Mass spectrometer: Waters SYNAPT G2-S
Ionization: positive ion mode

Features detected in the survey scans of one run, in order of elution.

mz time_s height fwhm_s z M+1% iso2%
213.109 640 7.8e2 40 - - -
840.566 640 7.1e2 35 - - -
161.108 640 3.4e2 28 - - -
189.113 640 2.8e2 53 - - -
826.532 645 1.4e3 25 - - -
199.183 645 6.5e2 33 - - -
709.506 645 4.3e2 28 - - -
820.567 645 4.0e2 41 - - -
155.154 645 2.6e2 56 - - -
783.568 649 1.4e3 25 - - -
122.096 649 8.6e2 129 - - -
335.126 649 5.2e2 76 - - -
194.116 649 3.5e2 37 - - -
239.088 649 2.8e2 104 - - -
837.599 653 9.6e2 40 - - -
261.109 653 9.3e2 124 - - -
816.573 653 6.5e2 68 - - -
806.634 653 5.8e2 48 - - -
227.126 653 5.1e2 36 - - -
833.589 653 3.8e2 32 - - -
421.232 653 3.5e2 52 - - -
818.584 653 2.9e2 45 - - -
273.166 657 1.1e3 145 - - -
794.597 657 8.3e2 32 1 43 -
826.575 657 6.5e2 36 - - -
245.098 657 5.6e2 76 - - -
638.572 657 3.8e2 20 - - -
497.276 657 3.8e2 40 - - -
820.579 657 3.4e2 71 - - -
218.108 657 2.9e2 36 - - -
179.064 662 1.4e3 149 - - -
838.552 662 1.4e3 45 1 44 -
824.516 662 1.3e3 20 1 42 -
806.647 662 1.2e3 23 1 60 -
772.544 662 1.2e3 15 - - -
814.538 662 9.5e2 88 - - -
816.559 662 9.4e2 48 - - -
741.500 662 7.5e2 20 - - -
848.543 662 7.2e2 36 - - -
822.615 662 7.0e2 45 1 62 -
828.513 662 6.1e2 28 - - -
813.525 662 6.1e2 64 - - -
745.541 662 4.9e2 36 - - -
774.596 662 4.3e2 85 - - -
134.071 662 3.0e2 36 - - -
808.485 662 2.8e2 49 - - -
215.125 665 1.5e3 144 - - -
123.092 665 1.2e3 149 - - -
339.288 665 6.6e2 23 - - -
772.568 665 4.7e2 64 - - -
817.578 665 4.3e2 45 - - -
192.138 665 3.6e2 141 - - -
821.540 665 3.2e2 28 - - -
157.083 665 3.1e2 144 - - -
241.180 665 2.7e2 40 - - -
715.484 669 1.5e3 15 1 28 -
822.553 669 1.3e3 48 1 48 -
812.538 669 1.2e3 36 - - -
699.511 669 1.0e3 20 - - -
640.581 669 9.2e2 20 - - -
760.557 669 7.7e2 32 1 38 -
185.115 669 7.4e2 80 - - -
794.528 669 6.5e2 28 - - -
742.522 669 5.4e2 32 - - -
280.095 669 4.6e2 56 - - -
577.516 669 3.3e2 45 - - -
840.487 669 2.6e2 20 - - -
790.523 673 9.9e2 53 - - -
685.499 673 8.1e2 20 - - -
744.561 673 7.3e2 43 - - -
669.532 673 6.9e2 32 - - -
243.121 673 6.0e2 76 - - -
165.114 673 5.0e2 132 - - -
177.113 673 4.2e2 97 - - -
136.087 673 4.0e2 129 - - -
337.103 673 3.5e2 43 - - -
175.132 673 3.5e2 112 - - -
383.317 673 3.3e2 36 - - -
158.190 673 2.5e2 28 - - -
158.096 677 7.9e2 165 - - -
774.563 677 6.9e2 36 - - -
708.501 677 5.2e2 28 - - -
812.552 677 4.3e2 33 - - -
201.072 677 4.2e2 96 - - -
816.533 677 3.5e2 25 - - -
673.509 677 3.2e2 28 - - -
784.492 677 3.1e2 69 - - -
825.572 677 2.9e2 48 - - -
180.114 677 2.8e2 33 - - -
317.119 682 1.2e3 89 - - -
642.571 682 1.1e3 23 1 59 -
162.103 682 7.8e2 92 - - -
365.133 682 6.9e2 41 - - -
271.187 682 4.3e2 125 - - -
773.552 682 3.8e2 16 - - -
842.581 682 3.5e2 109 - - -
149.107 682 3.5e2 36 - - -
797.556 682 3.3e2 28 - - -
771.554 682 3.2e2 25 - - -
120.102 682 2.4e2 28 - - -
153.102 682 2.2e2 71 - - -
778.475 682 2.2e2 84 - - -
313.235 682 2.1e2 53 - - -
652.511 685 1.6e3 16 - - -
642.577 685 1.5e3 25 1 43 -
138.103 685 1.1e3 48 - - -
844.538 685 7.9e2 33 1 41 -
836.518 685 5.7e2 32 - - -
215.089 685 3.9e2 124 - - -
331.209 685 3.4e2 73 - - -
147.092 685 3.3e2 84 - - -
521.359 685 3.3e2 20 - - -
774.509 685 3.3e2 25 - - -
796.532 690 1.5e3 20 - - -
576.566 690 1.1e3 15 - - -
616.560 690 8.2e2 15 - - -
257.136 690 7.9e2 64 - - -
822.538 690 7.7e2 41 - - -
817.491 690 5.8e2 36 - - -
818.484 690 5.2e2 28 - - -
742.540 690 3.8e2 36 - - -
846.558 690 3.4e2 73 1 57 -
290.074 690 3.3e2 112 - - -
178.133 690 3.1e2 32 - - -
675.452 690 2.8e2 25 - - -
845.553 690 2.6e2 25 - - -
659.386 693 9.0e2 16 - - -
844.520 693 7.8e2 32 - - -
413.267 693 6.6e2 41 - - -
677.434 693 6.3e2 41 - - -
752.518 693 6.0e2 41 - - -
666.493 693 5.9e2 33 - - -
271.150 693 5.3e2 112 - - -
717.501 693 5.1e2 81 - - -
611.419 693 4.9e2 36 - - -
643.418 693 4.1e2 51 - - -
311.256 693 4.1e2 25 - - -
128.143 693 3.0e2 132 - - -
746.563 697 9.1e2 20 1 47 -
273.093 697 7.9e2 81 - - -
812.510 697 5.4e2 84 - - -
153.113 697 3.9e2 33 - - -
838.624 697 3.8e2 64 - - -
771.575 697 3.6e2 35 - - -
255.120 697 3.4e2 44 - - -
262.180 697 3.1e2 60 - - -
719.459 697 3.0e2 49 - - -
191.104 697 2.9e2 48 - - -
579.412 701 1.4e3 16 - - -
796.514 701 8.7e2 53 - - -
289.124 701 4.9e2 81 - - -
139.087 701 3.7e2 76 - - -
767.470 701 2.5e2 40 - - -
134.071 701 2.5e2 68 - - -
102.092 701 2.0e2 40 - - -
563.439 705 1.4e3 25 - - -
800.504 705 1.2e3 51 - - -
816.489 705 9.2e2 48 - - -
111.092 705 8.4e2 129 - - -
824.571 705 6.4e2 60 - - -
797.544 705 5.6e2 49 - - -
767.456 705 5.5e2 28 - - -
261.130 705 5.3e2 101 - - -
798.567 705 4.2e2 36 - - -
783.428 705 3.7e2 25 - - -
838.614 705 2.9e2 16 - - -
806.507 705 2.8e2 56 - - -
736.538 710 1.5e3 16 - - -
551.324 710 1.5e3 28 - - -
755.533 710 1.3e3 51 - - -
801.517 710 1.1e3 33 - - -
829.532 710 6.4e2 28 - - -
130.065 710 6.0e2 129 - - -
786.490 710 5.0e2 40 - - -
840.575 710 4.6e2 33 - - -
839.536 710 4.4e2 20 - - -
841.658 710 4.2e2 53 - - -
793.562 710 4.0e2 33 - - -
190.134 710 3.9e2 56 - - -
165.139 710 3.5e2 157 - - -
313.160 710 2.2e2 28 - - -
776.516 713 1.4e3 20 1 41 -
689.507 713 1.4e3 20 - - -
125.108 713 1.2e3 145 - - -
792.490 713 8.0e2 20 1 76 58
759.580 713 7.8e2 28 - - -
793.472 713 7.6e2 28 1 60 -
785.595 713 5.7e2 61 - - -
844.554 713 4.3e2 92 - - -
826.578 713 3.9e2 28 - - -
178.122 713 3.1e2 41 - - -
772.579 718 1.6e3 36 1 46 -
836.612 718 1.1e3 40 - - -
794.568 718 7.3e2 28 - - -
770.571 718 5.5e2 48 - - -
811.669 718 4.5e2 36 - - -
794.543 718 3.7e2 68 - - -
728.519 718 3.6e2 56 - - -
729.513 718 3.6e2 36 - - -
368.423 718 3.2e2 71 - - -
759.633 718 2.9e2 20 - - -
799.578 718 2.8e2 40 - - -
155.155 718 2.7e2 40 - - -
277.103 718 1.7e2 33 - - -
282.219 721 3.7e2 33 - - -
139.098 721 3.3e2 96 - - -
810.546 721 3.1e2 36 - - -
794.526 721 2.9e2 20 - - -
303.104 721 2.8e2 96 - - -
772.550 721 2.4e2 33 - - -
110.071 725 5.2e2 48 - - -
166.097 725 5.2e2 174 - - -
333.094 725 4.7e2 64 - - -
399.247 725 3.2e2 154 - - -
800.569 730 5.5e2 60 - - -
152.118 730 5.1e2 76 - - -
774.499 730 3.5e2 56 - - -
149.108 730 3.4e2 36 - - -
189.113 730 3.1e2 71 - - -
193.131 730 2.8e2 56 - - -
830.056 730 2.4e2 23 - - -
740.525 733 5.8e2 20 - - -
144.081 733 5.4e2 108 - - -
133.076 733 5.2e2 48 - - -
810.505 733 4.7e2 43 - - -
150.128 733 3.9e2 125 - - -
151.087 733 3.2e2 23 - - -
815.638 733 2.9e2 40 - - -
776.573 733 2.7e2 40 - - -
802.628 733 2.1e2 28 - - -
174.089 733 2.1e2 28 - - -
343.172 733 1.8e2 28 - - -
840.549 738 1.2e3 23 - - -
788.621 738 7.2e2 36 - - -
773.509 738 4.9e2 61 - - -
255.118 738 3.7e2 48 - - -
771.557 738 3.5e2 44 - - -
179.118 738 3.0e2 25 - - -
153.103 738 3.0e2 53 - - -
825.574 738 2.8e2 56 - - -
745.541 738 2.6e2 36 - - -
297.238 738 2.4e2 44 - - -
107.061 738 2.4e2 31 - - -
230.247 738 2.1e2 36 - - -
814.528 741 1.6e3 28 1 66 -
793.552 741 1.6e3 36 - - -
766.544 741 6.3e2 80 - - -
755.554 741 4.6e2 36 - - -
164.118 741 4.2e2 169 - - -
817.558 741 3.7e2 51 - - -
118.087 741 3.2e2 43 - - -
216.127 741 3.2e2 68 - - -
125.082 746 1.6e3 181 - - -
788.519 746 9.2e2 41 - - -
784.484 746 5.0e2 31 - - -
282.221 746 4.8e2 25 - - -
789.510 746 4.1e2 31 - - -
114.091 746 4.0e2 64 - - -
187.095 746 3.6e2 20 - - -
663.460 746 3.3e2 15 - - -
733.544 746 2.2e2 25 - - -
780.502 746 2.0e2 32 - - -
172.111 746 1.9e2 31 - - -
818.577 749 5.3e2 36 - - -
774.552 749 4.6e2 64 - - -
478.195 749 4.3e2 28 - - -
354.284 749 4.0e2 112 - - -
743.538 749 2.6e2 40 - - -
743.456 753 1.1e3 20 1 58 -
137.108 753 9.3e2 15 - - -
826.568 753 5.9e2 28 - - -
165.103 753 3.5e2 28 - - -
120.102 753 2.7e2 36 - - -
332.330 753 2.7e2 60 - - -
839.633 753 2.4e2 25 - - -
799.525 758 7.0e2 28 - - -
810.493 758 6.0e2 28 - - -
801.527 758 4.9e2 28 - - -
785.642 758 4.5e2 36 - - -
802.618 758 3.0e2 32 - - -
177.113 758 2.6e2 61 - - -
822.532 761 1.6e3 35 - - -
835.588 761 1.6e3 28 - - -
752.499 761 6.0e2 25 - - -
731.522 761 4.7e2 36 - - -
832.517 761 3.5e2 45 - - -
326.378 761 3.1e2 48 - - -
844.586 766 3.4e2 23 - - -
807.379 766 2.7e2 16 - - -
184.073 769 1.7e3 33 - - -
823.515 769 3.3e2 43 - - -
760.636 769 3.0e2 25 - - -
808.008 769 2.2e2 28 - - -
808.366 769 2.0e2 25 - - -
847.537 774 1.3e3 25 - - -
841.551 774 1.3e3 28 2 103 -
763.586 774 9.1e2 32 - - -
806.490 774 4.9e2 20 - - -
524.452 774 4.7e2 23 - - -
807.960 774 4.2e2 20 - - -
808.195 774 3.6e2 16 - - -
813.682 774 3.1e2 35 - - -
796.569 774 3.0e2 33 - - -
807.742 774 2.5e2 25 - - -
848.525 778 7.3e2 43 - - -
807.624 778 6.6e2 32 - - -
818.607 778 4.9e2 33 - - -
817.604 778 4.8e2 36 - - -
806.674 778 3.7e2 28 - - -
808.329 778 3.3e2 28 - - -
807.712 778 3.2e2 28 - - -
801.547 778 3.1e2 43 - - -
787.448 781 3.3e2 36 - - -
822.511 786 5.3e2 36 - - -
840.677 786 4.5e2 25 - - -
138.102 789 5.7e2 20 - - -
738.511 789 5.1e2 28 - - -
151.123 789 3.5e2 28 - - -
806.619 789 2.7e2 17 - - -
100.112 794 1.2e3 17 - - -
173.079 798 1.5e3 17 - - -
215.125 798 1.3e3 21 - - -
194.118 798 1.2e3 33 - - -
122.096 798 1.2e3 17 - - -
815.542 798 1.1e3 24 - - -
213.112 798 1.1e3 17 - - -
148.087 798 1.0e3 21 - - -
478.198 798 8.0e2 17 - - -
456.215 798 7.0e2 13 - - -
165.113 798 6.6e2 21 - - -
257.135 798 5.8e2 17 - - -
273.092 798 5.5e2 13 - - -
752.525 802 1.2e3 21 - - -
717.509 810 1.1e3 34 - - -
290.074 810 8.9e2 33 - - -
133.064 815 1.5e3 26 - - -
100.932 815 1.4e3 22 - - -
230.867 819 7.3e2 20 - - -
243.884 823 1.6e3 29 - - -
273.855 823 1.6e3 13 - - -
201.865 823 7.7e2 37 - - -
229.859 823 6.6e2 25 - - -
293.853 827 1.6e3 12 - - -
145.930 827 5.5e2 37 - - -
297.835 827 4.8e2 20 - - -
295.835 832 1.1e3 61 - - -
149.955 832 9.6e2 25 - - -
136.462 832 6.7e2 32 - - -
263.863 832 5.7e2 20 - - -
363.787 832 5.4e2 28 - - -
187.407 832 5.2e2 40 - - -
127.459 832 4.9e2 15 - - -
215.862 832 4.2e2 15 - - -
347.814 832 3.4e2 40 - - -
193.940 832 3.2e2 28 - - -
453.782 835 8.8e2 40 - - -
173.869 835 8.7e2 37 - - -
260.862 835 7.7e2 45 - - -
189.864 835 4.3e2 20 - - -
140.995 835 4.1e2 25 - - -
174.128 835 4.0e2 33 - - -
160.964 835 2.9e2 45 - - -
207.985 835 2.7e2 25 - - -
223.871 835 2.5e2 23 - - -
191.932 839 1.6e3 56 - - -
102.013 839 1.2e3 52 - - -
201.887 839 1.1e3 81 - - -
240.390 839 9.5e2 28 - - -
262.356 839 5.2e2 28 - - -
160.950 839 4.9e2 41 - - -
256.881 839 4.8e2 35 - - -
259.862 839 4.4e2 20 - - -
224.907 839 4.3e2 25 - - -
226.895 839 4.2e2 32 - - -
196.409 839 4.1e2 40 - - -
308.861 839 3.9e2 48 - - -
180.425 839 3.9e2 28 - - -
231.896 839 3.3e2 48 - - -
259.894 839 3.2e2 32 - - -
237.867 839 2.9e2 16 - - -
231.959 839 2.6e2 51 - - -
252.873 839 2.6e2 33 - - -
395.761 839 2.5e2 25 - - -
303.883 843 1.4e3 48 1 17 -
248.357 843 5.8e2 20 - - -
210.408 843 5.5e2 28 - - -
140.988 843 4.6e2 28 - - -
323.831 843 4.5e2 45 - - -
171.420 843 4.4e2 40 - - -
379.782 843 4.1e2 53 - - -
240.896 843 4.1e2 28 - - -
325.869 843 3.9e2 33 - - -
278.842 843 3.5e2 28 - - -
239.354 843 3.3e2 40 - - -
313.843 843 2.9e2 48 - - -
425.785 843 2.4e2 36 - - -
361.783 843 2.1e2 25 - - -
238.940 843 2.0e2 32 - - -
409.792 843 2.0e2 28 - - -
131.970 847 6.8e2 25 - - -
